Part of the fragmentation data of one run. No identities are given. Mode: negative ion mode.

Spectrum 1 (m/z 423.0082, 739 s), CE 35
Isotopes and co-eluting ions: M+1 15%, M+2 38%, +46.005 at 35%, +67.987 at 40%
68.9953 <8>
92.9952 <13>
108.9903 <4>
112.9850 <9>
116.9279 <5>
116.9953 <13>
118.1330 <4>
128.9963 <5>
130.9921 <6>
154.9924 <7>
162.9983 <4>
170.9870 <7>
180.9890 <11>
182.9872 <5>
190.9930 <5>
192.9887 <6>
194.9871 <4>
202.9931 <5>
204.9889 <11>
214.9934 <4>
228.9888 <15>
234.9988 <4>
248.9953 <16>
250.9935 <9>
254.9861 <6>
255.0048 <6>
266.9858 <4>
274.9926 <4>
278.9856 <100>
281.2478 <9>
298.9922 <55>
302.9867 <6>
318.9985 <17>
322.9930 <5>
339.0053 <6>
342.9793 <4>

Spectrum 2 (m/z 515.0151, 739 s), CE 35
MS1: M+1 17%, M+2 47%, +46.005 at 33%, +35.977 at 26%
92.9952 <20>
108.9901 <20>
112.9849 <26>
130.9918 <16>
154.9920 <17>
170.9868 <20>
186.9982 <23>
190.9929 <16>
204.9886 <17>
214.9932 <16>
216.9886 <17>
228.9884 <27>
232.9830 <17>
248.9947 <25>
250.9926 <16>
252.9892 <22>
256.9833 <19>
264.9886 <55>
266.9856 <20>
270.9976 <25>
272.9951 <16>
278.9854 <24>
284.9948 <40>
291.0042 <56>
302.9853 <100>
305.0012 <42>
306.9801 <17>
311.0105 <33>
322.9914 <40>
330.9798 <78>
331.0164 <32>
342.9990 <17>
350.9860 <82>
351.0229 <19>
370.9919 <50>
390.9985 <31>

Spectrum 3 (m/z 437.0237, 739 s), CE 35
92.9952 <24>
108.9903 <11>
112.9851 <20>
116.9282 <10>
116.9952 <16>
128.9961 <14>
130.9919 <10>
142.9920 <10>
146.9867 <16>
154.9919 <30>
166.9923 <9>
170.9868 <13>
178.9923 <11>
180.9893 <12>
182.9868 <11>
186.9980 <11>
192.9886 <27>
204.9884 <34>
216.9885 <49>
222.9985 <12>
224.9952 <13>
228.9887 <17>
236.9950 <10>
240.9886 <14>
244.9837 <10>
252.9886 <50>
266.9851 <100>
272.9945 <88>
288.9882 <11>
290.9856 <18>
293.0011 <54>
304.9834 <11>
313.0074 <20>
316.9844 <10>
332.9769 <14>
376.9819 <14>

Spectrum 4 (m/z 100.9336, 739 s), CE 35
57.0341 <1>
83.9304 <64>
100.9330 <100>

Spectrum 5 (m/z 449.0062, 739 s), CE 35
68.9953 <48>
92.9953 <55>
94.9945 <42>
108.9903 <35>
112.9850 <47>
116.9954 <44>
128.9960 <51>
146.9869 <49>
152.9961 <51>
154.9919 <47>
170.9868 <52>
173.0024 <35>
178.9919 <52>
182.9867 <47>
186.9985 <38>
190.9918 <59>
204.9886 <56>
206.9865 <42>
218.9866 <60>
228.9887 <88>
238.9927 <46>
240.9885 <85>
244.9834 <40>
248.9949 <38>
256.9832 <100>
260.9950 <65>
264.9884 <70>
265.0068 <33>
266.9852 <47>
276.9894 <44>
278.9848 <81>
284.9778 <47>
284.9946 <65>
302.9852 <54>
304.9837 <40>
305.0013 <59>

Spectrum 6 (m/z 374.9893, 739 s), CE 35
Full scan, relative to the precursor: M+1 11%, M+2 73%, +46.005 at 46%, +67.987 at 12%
68.9953 <46>
87.0083 <12>
92.9952 <71>
94.9945 <15>
108.9901 <39>
112.9850 <37>
116.9953 <13>
120.9900 <13>
128.9962 <81>
130.9919 <49>
142.9919 <30>
144.9908 <18>
146.9868 <100>
154.9919 <51>
158.9869 <22>
162.9982 <29>
166.9927 <13>
170.9871 <17>
178.9925 <53>
180.9886 <67>
190.9923 <12>
192.9884 <20>
204.9884 <82>
218.9862 <16>
220.9832 <20>
224.9950 <21>
226.9925 <16>
228.9889 <19>
230.9863 <12>
240.9888 <17>
242.9853 <21>
266.9862 <13>
268.9832 <13>
270.9799 <17>
274.9931 <14>
314.9857 <25>

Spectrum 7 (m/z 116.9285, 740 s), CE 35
66.9985 <1>
73.0290 <5>
99.9252 <100>
100.9253 <7>
116.9278 <68>

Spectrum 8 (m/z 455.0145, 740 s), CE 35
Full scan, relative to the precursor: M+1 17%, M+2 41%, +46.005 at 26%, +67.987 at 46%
68.9953 <7>
92.9952 <7>
100.9332 <4>
112.9850 <7>
116.9282 <5>
128.9963 <5>
142.9921 <5>
146.9869 <7>
154.9922 <6>
162.9981 <4>
180.9901 <5>
186.9990 <5>
192.9894 <7>
194.9864 <4>
204.9887 <8>
216.9888 <9>
218.9869 <5>
222.9991 <5>
240.9888 <10>
242.9869 <6>
246.9998 <5>
260.9956 <6>
262.9927 <5>
268.9839 <5>
278.9866 <5>
281.0011 <6>
286.9934 <4>
288.9905 <5>
290.9857 <100>
304.9833 <6>
308.9954 <6>
310.9920 <48>
326.9866 <6>
328.9827 <5>
330.9984 <30>
351.0044 <8>

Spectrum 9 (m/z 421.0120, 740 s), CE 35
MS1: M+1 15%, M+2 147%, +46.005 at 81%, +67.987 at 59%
68.9953 <32>
92.9952 <67>
94.9942 <35>
108.9902 <33>
112.9849 <35>
116.9950 <35>
120.9900 <35>
128.9960 <47>
132.9899 <39>
135.0057 <37>
140.9957 <27>
146.9868 <41>
152.9962 <55>
154.9918 <45>
155.0118 <39>
170.9868 <58>
173.0022 <58>
178.9923 <51>
180.9887 <38>
186.9979 <35>
190.9922 <38>
192.9886 <42>
202.9928 <32>
204.9886 <29>
210.9981 <42>
216.9890 <35>
228.9887 <100>
231.0041 <29>
248.9947 <59>
256.9832 <91>
266.9850 <71>
269.0014 <29>
276.9891 <77>
296.9958 <39>
316.9822 <40>
340.9819 <52>

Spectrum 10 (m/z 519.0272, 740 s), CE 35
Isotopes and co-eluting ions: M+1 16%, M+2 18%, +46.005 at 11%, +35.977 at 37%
68.9953 <9>
92.9954 <10>
94.9945 <11>
100.9331 <8>
108.9903 <9>
112.9850 <15>
146.9872 <9>
170.9870 <10>
192.9895 <8>
216.9893 <13>
220.9835 <8>
228.9885 <8>
242.9864 <8>
246.9988 <8>
248.9951 <8>
254.9863 <9>
255.0052 <8>
260.9962 <8>
264.9886 <13>
266.9856 <11>
269.0002 <8>
278.9851 <14>
284.9948 <13>
286.9924 <9>
290.9858 <10>
297.2423 <18>
305.0016 <11>
306.9808 <8>
306.9994 <11>
314.9853 <100>
325.0081 <8>
328.9819 <16>
334.9914 <81>
354.9974 <64>
375.0034 <36>
395.0102 <14>

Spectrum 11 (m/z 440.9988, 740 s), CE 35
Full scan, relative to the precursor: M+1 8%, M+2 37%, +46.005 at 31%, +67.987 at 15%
68.9953 <6>
92.9952 <13>
100.9331 <11>
108.9902 <7>
112.9851 <10>
116.9952 <28>
130.9921 <9>
146.9872 <6>
154.9919 <10>
170.9865 <7>
178.9920 <10>
180.9888 <7>
192.9885 <16>
204.9891 <7>
216.9887 <9>
228.9895 <6>
232.9840 <7>
233.0020 <6>
240.9886 <9>
242.9864 <8>
244.9848 <7>
252.9888 <12>
257.0020 <7>
264.9883 <8>
266.9850 <78>
268.9830 <10>
272.9951 <10>
288.9892 <7>
292.9835 <7>
294.9792 <7>
314.9867 <7>
316.9820 <100>
336.9882 <27>
340.9832 <8>
356.9940 <9>
380.9767 <6>

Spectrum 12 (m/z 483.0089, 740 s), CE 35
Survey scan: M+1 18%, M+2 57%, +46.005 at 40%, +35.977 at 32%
68.9953 <15>
92.9952 <18>
94.9944 <16>
108.9900 <19>
112.9849 <15>
146.9869 <17>
154.9919 <15>
170.9868 <16>
178.9924 <16>
202.9928 <14>
204.9886 <17>
210.9982 <16>
216.9884 <24>
222.9981 <19>
228.9890 <19>
240.9891 <24>
244.9835 <13>
246.9986 <16>
248.9946 <17>
252.9883 <49>
258.9980 <21>
260.9948 <16>
266.9856 <19>
268.9832 <31>
272.9945 <42>
279.0039 <45>
288.9897 <16>
290.9853 <94>
293.0013 <21>
299.0107 <30>
310.9919 <21>
318.9800 <100>
319.0168 <22>
338.9861 <72>
358.9923 <35>
378.9985 <22>

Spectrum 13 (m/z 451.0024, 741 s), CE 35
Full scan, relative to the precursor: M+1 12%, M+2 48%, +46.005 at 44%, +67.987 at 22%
68.9953 <14>
92.9952 <20>
94.9945 <12>
108.9900 <17>
112.9849 <17>
116.9954 <11>
146.9867 <15>
154.9918 <20>
170.9868 <22>
178.9922 <14>
182.9867 <17>
186.9980 <19>
190.9924 <20>
202.9918 <12>
204.9885 <22>
210.9985 <17>
216.9884 <20>
220.9831 <13>
228.9886 <23>
240.9885 <78>
246.9977 <19>
256.9832 <14>
260.9945 <27>
266.9856 <16>
267.0039 <27>
276.9895 <15>
278.9849 <59>
281.0005 <17>
287.0101 <35>
298.9915 <14>
302.9865 <16>
306.9800 <100>
307.0166 <15>
326.9862 <48>
330.9799 <15>
346.9919 <19>

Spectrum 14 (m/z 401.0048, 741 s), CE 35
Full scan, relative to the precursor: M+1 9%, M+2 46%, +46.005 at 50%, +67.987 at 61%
68.9953 <25>
92.9952 <28>
108.9900 <18>
112.9849 <26>
116.9952 <43>
128.9961 <19>
130.9919 <25>
140.9955 <27>
142.9920 <15>
154.9918 <26>
170.9868 <24>
178.9918 <30>
182.9866 <19>
190.9917 <39>
192.9890 <19>
197.0013 <17>
198.9982 <16>
204.9886 <25>
210.9979 <31>
216.9883 <21>
217.0073 <23>
226.9926 <25>
228.9886 <93>
237.0136 <16>
244.9837 <18>
246.9994 <16>
248.9949 <61>
252.9887 <24>
256.9831 <100>
264.9890 <16>
266.9850 <18>
276.9893 <71>
290.9855 <23>
296.9960 <47>
320.9957 <17>
340.9823 <45>

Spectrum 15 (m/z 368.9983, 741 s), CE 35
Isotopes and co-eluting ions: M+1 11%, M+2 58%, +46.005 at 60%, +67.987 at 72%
59.0134 <8>
68.9953 <15>
92.9952 <23>
96.9595 <80>
108.9901 <19>
112.9850 <14>
116.9952 <17>
128.9957 <15>
146.9869 <11>
152.9962 <9>
154.9918 <14>
166.9918 <13>
169.0076 <13>
170.9866 <10>
178.9917 <50>
190.9930 <8>
192.9887 <11>
194.9865 <16>
198.9980 <16>
202.9925 <8>
204.9888 <12>
205.0073 <28>
206.9870 <9>
214.9927 <13>
216.9884 <72>
220.9834 <8>
225.0137 <15>
240.9897 <12>
244.9832 <74>
264.9893 <100>
268.9832 <11>
284.9958 <18>
288.9892 <17>
308.9950 <11>
328.9821 <20>
348.9882 <12>

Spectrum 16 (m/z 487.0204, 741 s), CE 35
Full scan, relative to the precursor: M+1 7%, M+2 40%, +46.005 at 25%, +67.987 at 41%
68.9953 <8>
92.9953 <8>
94.9945 <8>
108.9899 <8>
112.9850 <12>
128.9962 <7>
154.9921 <7>
170.9868 <9>
182.9866 <7>
192.9882 <7>
204.9891 <7>
216.9886 <6>
228.9886 <11>
236.9957 <6>
240.9891 <7>
242.9866 <7>
244.9833 <6>
248.9954 <8>
250.9932 <8>
252.9889 <11>
254.9857 <8>
266.9852 <16>
272.9949 <13>
274.9930 <6>
278.9851 <6>
290.9859 <6>
293.0002 <8>
298.9930 <7>
300.9897 <6>
302.9851 <96>
303.0055 <6>
303.9892 <6>
316.9821 <10>
322.9914 <100>
342.9976 <43>
363.0037 <22>

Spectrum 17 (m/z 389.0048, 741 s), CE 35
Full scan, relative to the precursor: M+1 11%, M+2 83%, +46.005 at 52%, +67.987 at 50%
68.9953 <45>
92.9952 <81>
94.9944 <33>
102.9995 <40>
108.9901 <25>
112.9849 <35>
116.9951 <31>
120.9899 <64>
128.9960 <54>
130.9920 <24>
132.9900 <55>
140.9958 <33>
142.9919 <56>
146.9868 <45>
152.9962 <98>
154.9918 <42>
161.0023 <78>
162.9983 <32>
164.9960 <23>
166.9920 <30>
170.9868 <51>
173.0022 <84>
178.9920 <69>
180.9887 <38>
186.9977 <25>
190.9926 <31>
194.9866 <32>
198.9980 <26>
214.9925 <47>
216.9882 <100>
236.9951 <27>
244.9834 <77>
264.9895 <58>
308.9944 <27>
328.9815 <39>
348.9891 <25>

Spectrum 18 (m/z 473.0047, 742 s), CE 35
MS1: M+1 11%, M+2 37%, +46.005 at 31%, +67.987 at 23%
68.9954 <7>
87.0084 <6>
92.9952 <11>
96.9595 <18>
112.9850 <10>
130.9919 <7>
146.9868 <7>
152.9963 <6>
170.9870 <7>
204.9890 <9>
205.1591 <15>
210.9990 <6>
216.9890 <8>
224.9956 <6>
228.9899 <7>
233.0024 <8>
236.9967 <6>
240.9893 <6>
242.9859 <7>
246.9995 <6>
252.9892 <7>
254.9869 <6>
256.9839 <8>
264.9890 <9>
266.9864 <6>
278.9854 <20>
280.9839 <9>
284.9957 <6>
298.9919 <11>
300.9900 <10>
304.9836 <8>
326.9862 <8>
328.9825 <100>
329.0039 <6>
348.9887 <40>
368.9947 <15>

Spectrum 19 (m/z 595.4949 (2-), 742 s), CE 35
149.6064 <1>
149.6165 <2>
149.6267 <2>
149.6368 <1>
246.9987 <1>
279.2315 <4>
281.2472 <1>
288.9898 <1>
295.2266 <1>
297.2424 <4>
313.2373 <1>
315.2530 <6>
326.9864 <1>
342.9797 <1>
344.9962 <1>
346.9916 <1>
350.9847 <1>
362.9858 <1>
364.9810 <1>
366.9977 <1>
370.9914 <1>
373.3459 <1>
382.9917 <1>
384.9880 <1>
390.9979 <2>
410.9823 <1>
411.0056 <1>
431.0034 <1>
450.9770 <1>
515.4816 <2>
551.5016 <1>
559.4714 <4>
575.0135 <1>
577.0082 <1>
577.4813 <13>
595.4924 <100>

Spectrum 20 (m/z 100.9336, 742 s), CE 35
57.0342 <1>
83.9304 <60>
100.9330 <100>

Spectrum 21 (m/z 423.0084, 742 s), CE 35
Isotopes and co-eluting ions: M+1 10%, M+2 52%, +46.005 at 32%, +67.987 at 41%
68.9953 <13>
92.9953 <16>
94.9946 <8>
100.9331 <6>
108.9903 <6>
112.9851 <10>
116.9953 <10>
120.9903 <5>
128.9962 <12>
146.9872 <6>
152.9963 <6>
154.9920 <10>
170.9868 <9>
180.9892 <10>
190.9922 <5>
192.9887 <8>
202.9927 <5>
204.9888 <12>
210.9991 <5>
216.9890 <5>
226.9931 <6>
228.9888 <14>
248.9945 <12>
250.9930 <11>
256.9840 <7>
266.9858 <12>
276.9900 <6>
278.9855 <100>
281.2480 <7>
298.9921 <68>
302.9855 <6>
314.9861 <9>
318.9982 <19>
339.0041 <6>
342.9804 <7>
423.0081 <9>

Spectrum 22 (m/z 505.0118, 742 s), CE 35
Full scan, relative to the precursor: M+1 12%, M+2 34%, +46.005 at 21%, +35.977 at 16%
68.9952 <9>
94.9943 <5>
100.9332 <5>
108.9901 <8>
112.9849 <12>
128.9963 <5>
146.9870 <5>
154.9922 <7>
180.9898 <5>
186.9986 <7>
202.9931 <6>
204.9893 <9>
209.0020 <5>
216.9889 <10>
219.0052 <6>
220.9841 <6>
224.9958 <8>
228.9897 <5>
229.0088 <5>
252.9898 <7>
257.0028 <6>
266.9857 <8>
276.9898 <6>
281.0029 <6>
288.9894 <5>
290.9857 <36>
292.9838 <6>
296.9957 <7>
297.0142 <6>
310.9921 <6>
312.9894 <8>
318.9801 <9>
338.9868 <6>
340.9824 <100>
360.9888 <37>
380.9946 <25>

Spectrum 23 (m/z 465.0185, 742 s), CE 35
68.9953 <10>
92.9952 <14>
94.9944 <8>
96.9595 <100>
108.9900 <10>
112.9850 <15>
116.9279 <9>
128.9961 <8>
146.9869 <9>
154.9920 <10>
170.9866 <9>
178.9921 <14>
182.9866 <10>
192.9899 <9>
204.9888 <11>
214.9925 <12>
216.9887 <16>
228.9884 <15>
234.9985 <11>
244.9833 <9>
250.9927 <8>
252.9884 <41>
255.0041 <19>
261.0134 <9>
266.9854 <13>
270.9986 <10>
272.9944 <36>
280.9830 <35>
290.9851 <15>
293.0005 <9>
300.9896 <59>
318.9797 <9>
320.9956 <40>
340.9815 <13>
341.0017 <26>
361.0092 <10>

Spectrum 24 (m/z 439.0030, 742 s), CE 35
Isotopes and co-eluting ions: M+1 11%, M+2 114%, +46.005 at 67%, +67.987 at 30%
68.9954 <31>
92.9952 <47>
112.9848 <37>
128.9961 <39>
142.9919 <33>
146.9869 <49>
152.9961 <78>
154.9919 <30>
161.0024 <32>
162.9981 <31>
170.9867 <74>
173.0021 <40>
178.9925 <34>
180.9890 <47>
186.9982 <30>
190.9926 <29>
192.9886 <61>
202.9925 <35>
204.9885 <56>
216.9881 <57>
222.9984 <40>
224.9951 <29>
228.9885 <89>
242.9863 <35>
244.9829 <37>
248.9950 <29>
250.9930 <42>
254.9859 <31>
264.9892 <36>
266.9854 <100>
270.9986 <30>
286.9916 <29>
290.9858 <30>
294.9800 <60>
314.9865 <62>
358.9928 <30>

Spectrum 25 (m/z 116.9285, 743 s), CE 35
66.9985 <2>
73.0290 <5>
99.9252 <100>
100.9254 <9>
116.9279 <60>

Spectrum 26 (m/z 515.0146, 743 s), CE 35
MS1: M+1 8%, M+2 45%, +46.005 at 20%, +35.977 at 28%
68.9954 <17>
92.9953 <17>
112.9850 <27>
146.9867 <15>
170.9869 <22>
186.9983 <21>
190.9922 <19>
204.9885 <21>
222.9980 <18>
231.0048 <15>
232.9836 <16>
234.9989 <15>
240.9888 <19>
248.9955 <17>
252.9888 <15>
255.0044 <18>
256.9826 <17>
264.9883 <56>
270.9974 <21>
272.9946 <23>
284.9945 <41>
290.9857 <17>
291.0038 <38>
300.9889 <22>
302.9853 <100>
305.0010 <30>
311.0103 <40>
322.9914 <50>
326.9873 <17>
330.9798 <82>
331.0168 <24>
342.9982 <16>
350.9857 <68>
351.0230 <18>
370.9919 <40>
390.9980 <35>

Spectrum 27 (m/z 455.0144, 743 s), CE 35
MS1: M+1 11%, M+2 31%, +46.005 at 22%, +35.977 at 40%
68.9953 <8>
92.9952 <8>
100.9330 <7>
108.9901 <7>
112.9851 <10>
128.9962 <6>
146.9870 <8>
154.9920 <7>
166.9926 <7>
170.9869 <7>
182.9873 <6>
186.9984 <7>
192.9891 <10>
198.9982 <6>
204.9889 <10>
207.0046 <5>
216.9890 <9>
222.9987 <5>
240.9889 <18>
242.9861 <10>
254.9854 <5>
256.9839 <6>
260.9952 <7>
268.9837 <6>
281.0011 <10>
286.9933 <5>
290.9857 <100>
304.9828 <12>
306.9812 <6>
310.9921 <54>
326.9857 <9>
328.9826 <7>
330.9983 <35>
351.0048 <9>
354.9799 <5>
374.9863 <7>

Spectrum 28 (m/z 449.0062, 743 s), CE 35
68.9954 <49>
92.9952 <82>
108.9901 <48>
116.9953 <57>
120.9901 <46>
128.9961 <55>
142.9919 <42>
146.9867 <51>
152.9964 <48>
154.9918 <50>
170.9868 <66>
173.0022 <47>
178.9925 <46>
182.9865 <47>
190.9921 <51>
194.9869 <31>
202.9928 <39>
204.9891 <35>
206.9870 <32>
214.9928 <48>
216.9885 <43>
228.9887 <84>
240.9886 <88>
252.9885 <32>
256.9830 <100>
260.9940 <57>
264.9885 <59>
266.9851 <37>
276.9893 <53>
278.9850 <88>
281.0010 <34>
284.9779 <61>
284.9948 <73>
302.9850 <41>
304.9835 <61>
305.0021 <53>

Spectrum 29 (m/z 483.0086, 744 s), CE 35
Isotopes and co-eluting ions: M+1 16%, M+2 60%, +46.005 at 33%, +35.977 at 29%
68.9953 <12>
92.9952 <15>
94.9944 <15>
112.9849 <22>
130.9918 <13>
154.9919 <12>
170.9868 <14>
178.9924 <16>
198.9980 <12>
202.9924 <14>
204.9885 <17>
210.9983 <15>
216.9885 <21>
222.9982 <17>
228.9885 <15>
231.0041 <13>
238.9920 <13>
243.0043 <12>
244.9833 <13>
252.9884 <44>
258.9980 <23>
266.9857 <16>
268.9835 <22>
272.9945 <34>
279.0040 <40>
288.9893 <14>
290.9852 <100>
293.0014 <20>
299.0105 <25>
310.9913 <18>
318.9799 <89>
319.0162 <18>
338.9860 <65>
339.0229 <12>
358.9922 <30>
378.9984 <16>

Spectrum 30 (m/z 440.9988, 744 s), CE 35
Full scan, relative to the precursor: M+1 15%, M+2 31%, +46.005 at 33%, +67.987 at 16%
68.9954 <7>
92.9952 <10>
100.9329 <11>
108.9900 <9>
112.9851 <9>
116.9951 <26>
128.9961 <8>
130.9919 <7>
146.9868 <7>
154.9919 <8>
170.9868 <8>
178.9923 <6>
192.9888 <13>
204.9891 <8>
205.0072 <6>
212.9960 <6>
216.9883 <10>
218.9864 <6>
220.9839 <7>
240.9886 <7>
244.9842 <7>
252.9890 <11>
257.0028 <8>
266.9853 <86>
268.9831 <13>
272.9955 <9>
276.9903 <7>
288.9897 <7>
296.9962 <7>
314.9853 <8>
316.9825 <100>
336.9890 <31>
340.9829 <7>
352.9821 <6>
356.9957 <9>
360.9904 <5>

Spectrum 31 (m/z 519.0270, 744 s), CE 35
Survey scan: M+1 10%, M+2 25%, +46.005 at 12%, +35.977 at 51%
68.9954 <10>
92.9955 <7>
94.9944 <7>
108.9902 <8>
112.9850 <11>
158.9870 <6>
170.9866 <10>
192.9893 <6>
204.9883 <11>
219.0049 <6>
226.9935 <7>
228.9890 <6>
231.0045 <7>
240.9889 <6>
242.9857 <6>
251.0114 <6>
256.9827 <6>
260.9954 <7>
264.9884 <11>
266.9852 <10>
278.9850 <10>
284.9941 <11>
290.9866 <9>
302.9857 <7>
305.0010 <15>
306.9808 <8>
306.9991 <9>
314.9854 <100>
326.9862 <6>
328.9824 <18>
334.9914 <83>
350.9855 <6>
354.9974 <67>
356.9751 <6>
375.0036 <32>
395.0105 <14>

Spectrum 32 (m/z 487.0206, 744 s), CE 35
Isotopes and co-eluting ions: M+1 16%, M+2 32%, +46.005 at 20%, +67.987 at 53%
68.9956 <8>
92.9954 <10>
94.9946 <8>
108.9903 <6>
112.9852 <14>
128.9965 <7>
130.9922 <7>
146.9871 <9>
154.9924 <7>
170.9874 <7>
178.9931 <9>
186.9995 <7>
192.9890 <7>
202.9932 <6>
204.9890 <11>
206.9875 <6>
216.9890 <10>
224.9961 <6>
234.9994 <7>
242.9855 <6>
246.9986 <6>
252.9895 <8>
254.9860 <9>
266.9856 <16>
268.9839 <6>
272.9951 <17>
274.9930 <8>
290.9864 <7>
293.0020 <6>
302.9858 <92>
316.9828 <13>
322.9920 <100>
340.9814 <6>
342.9981 <48>
363.0043 <22>
383.0107 <9>

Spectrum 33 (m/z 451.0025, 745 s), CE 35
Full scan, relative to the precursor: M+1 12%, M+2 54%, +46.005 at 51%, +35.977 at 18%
68.9953 <16>
92.9952 <28>
108.9901 <16>
112.9850 <19>
128.9960 <16>
146.9869 <18>
154.9919 <18>
166.9921 <13>
170.9867 <21>
178.9926 <22>
182.9870 <14>
186.9979 <22>
190.9921 <16>
192.9888 <15>
198.9984 <14>
204.9885 <28>
210.9981 <16>
216.9887 <27>
228.9888 <22>
232.9835 <22>
240.9885 <81>
246.9978 <32>
248.9949 <16>
256.9831 <21>
260.9948 <30>
266.9859 <17>
267.0041 <41>
278.9849 <81>
281.0006 <16>
287.0104 <31>
298.9913 <20>
302.9863 <15>
306.9801 <100>
307.0165 <16>
326.9863 <50>
346.9927 <24>

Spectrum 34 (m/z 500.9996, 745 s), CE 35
68.9954 <14>
92.9952 <18>
94.9945 <16>
108.9901 <12>
112.9850 <20>
128.9963 <15>
146.9869 <19>
154.9919 <14>
170.9869 <17>
186.9979 <14>
192.9887 <16>
204.9886 <21>
216.9886 <21>
228.9892 <18>
240.9885 <36>
248.9948 <24>
260.9947 <18>
266.9855 <23>
267.0042 <14>
269.0014 <14>
272.9960 <12>
276.9882 <38>
278.9848 <21>
281.0013 <13>
290.9852 <100>
296.9947 <98>
306.9806 <13>
310.9915 <26>
317.0010 <85>
328.9822 <43>
337.0073 <56>
356.9766 <52>
357.0133 <32>
376.9826 <27>
377.0188 <17>
396.9894 <18>

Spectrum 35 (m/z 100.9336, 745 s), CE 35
57.0341 <1>
83.9304 <58>
100.9330 <100>

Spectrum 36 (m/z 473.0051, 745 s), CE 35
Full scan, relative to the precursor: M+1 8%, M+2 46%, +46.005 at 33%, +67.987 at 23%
68.9953 <10>
92.9954 <7>
96.9596 <30>
98.9554 <7>
108.9904 <8>
112.9850 <12>
146.9871 <10>
170.9872 <6>
180.9895 <8>
186.9985 <11>
192.9903 <7>
204.9896 <14>
205.1588 <15>
214.9931 <6>
216.9888 <7>
228.9901 <7>
240.9897 <9>
242.9865 <8>
252.9898 <8>
256.9833 <6>
276.9891 <7>
278.9857 <17>
280.9837 <7>
282.9994 <8>
284.9957 <7>
289.0097 <7>
298.9923 <10>
300.9900 <11>
324.9898 <7>
326.9869 <7>
328.9826 <100>
348.9889 <43>
352.9827 <6>
364.9812 <6>
368.9950 <19>
473.0030 <8>

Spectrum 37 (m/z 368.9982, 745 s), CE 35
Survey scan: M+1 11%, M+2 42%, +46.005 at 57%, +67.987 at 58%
68.9953 <30>
92.9952 <33>
94.9944 <17>
96.9595 <85>
108.9901 <28>
112.9850 <24>
116.9951 <24>
128.9954 <18>
130.9919 <14>
142.9918 <16>
146.9868 <21>
154.9920 <23>
166.9921 <22>
169.0075 <13>
170.9867 <25>
173.0021 <14>
178.9919 <66>
185.0013 <17>
192.9890 <19>
194.9865 <20>
198.9982 <14>
204.9887 <13>
205.0073 <30>
214.9927 <22>
216.9884 <96>
225.0137 <21>
240.9884 <21>
244.9833 <100>
264.9893 <96>
266.9852 <17>
268.9833 <18>
278.9848 <14>
284.9952 <19>
288.9890 <21>
328.9822 <36>
348.9886 <13>

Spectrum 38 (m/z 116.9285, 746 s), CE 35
66.9985 <2>
73.0290 <5>
99.9252 <100>
100.9254 <8>
116.9279 <58>

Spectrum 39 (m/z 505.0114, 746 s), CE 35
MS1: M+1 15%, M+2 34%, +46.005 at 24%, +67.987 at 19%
68.9953 <8>
92.9953 <8>
94.9944 <8>
112.9850 <11>
146.9870 <7>
154.9922 <6>
170.9874 <7>
192.9888 <7>
198.9985 <8>
204.9890 <6>
216.9890 <9>
220.9837 <6>
236.9956 <8>
240.9895 <6>
245.0028 <6>
252.9899 <6>
254.9862 <6>
266.9861 <8>
268.9838 <7>
272.9951 <6>
274.9924 <6>
290.9857 <28>
292.9839 <8>
293.0029 <6>
296.9955 <7>
301.0097 <7>
310.9924 <11>
312.9901 <6>
317.0022 <7>
318.9806 <7>
320.9969 <6>
338.9868 <8>
340.9824 <100>
360.9886 <43>
380.9950 <23>
401.0024 <7>

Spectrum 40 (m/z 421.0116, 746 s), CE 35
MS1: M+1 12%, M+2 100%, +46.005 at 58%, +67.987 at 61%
92.9952 <49>
94.9945 <23>
108.9900 <27>
112.9850 <29>
116.9952 <42>
120.9899 <27>
128.9961 <38>
130.9919 <23>
140.9958 <21>
142.9919 <21>
146.9868 <44>
152.9962 <45>
154.9919 <33>
161.0022 <26>
164.9961 <30>
170.9867 <46>
173.0022 <49>
178.9921 <38>
182.9867 <29>
186.9982 <28>
190.9921 <30>
192.9887 <32>
210.9980 <31>
216.9886 <30>
226.9926 <21>
228.9884 <100>
231.0041 <25>
246.9988 <27>
248.9950 <58>
256.9833 <91>
266.9854 <38>
269.0009 <25>
276.9892 <75>
296.9954 <54>
316.9819 <38>
340.9821 <53>

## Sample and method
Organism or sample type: Homo sapiens
MS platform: Thermo Orbitrap Fusion Lumos Tribrid
Preparation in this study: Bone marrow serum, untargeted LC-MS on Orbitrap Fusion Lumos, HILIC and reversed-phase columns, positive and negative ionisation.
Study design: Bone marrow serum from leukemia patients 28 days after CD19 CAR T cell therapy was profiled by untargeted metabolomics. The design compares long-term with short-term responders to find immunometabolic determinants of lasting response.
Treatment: CD19 CAR T cell therapy
Material: bone marrow serum
Clinical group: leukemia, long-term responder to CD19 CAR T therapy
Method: reversed-phase negative
Time: day 28 after CAR T infusion
Dataset: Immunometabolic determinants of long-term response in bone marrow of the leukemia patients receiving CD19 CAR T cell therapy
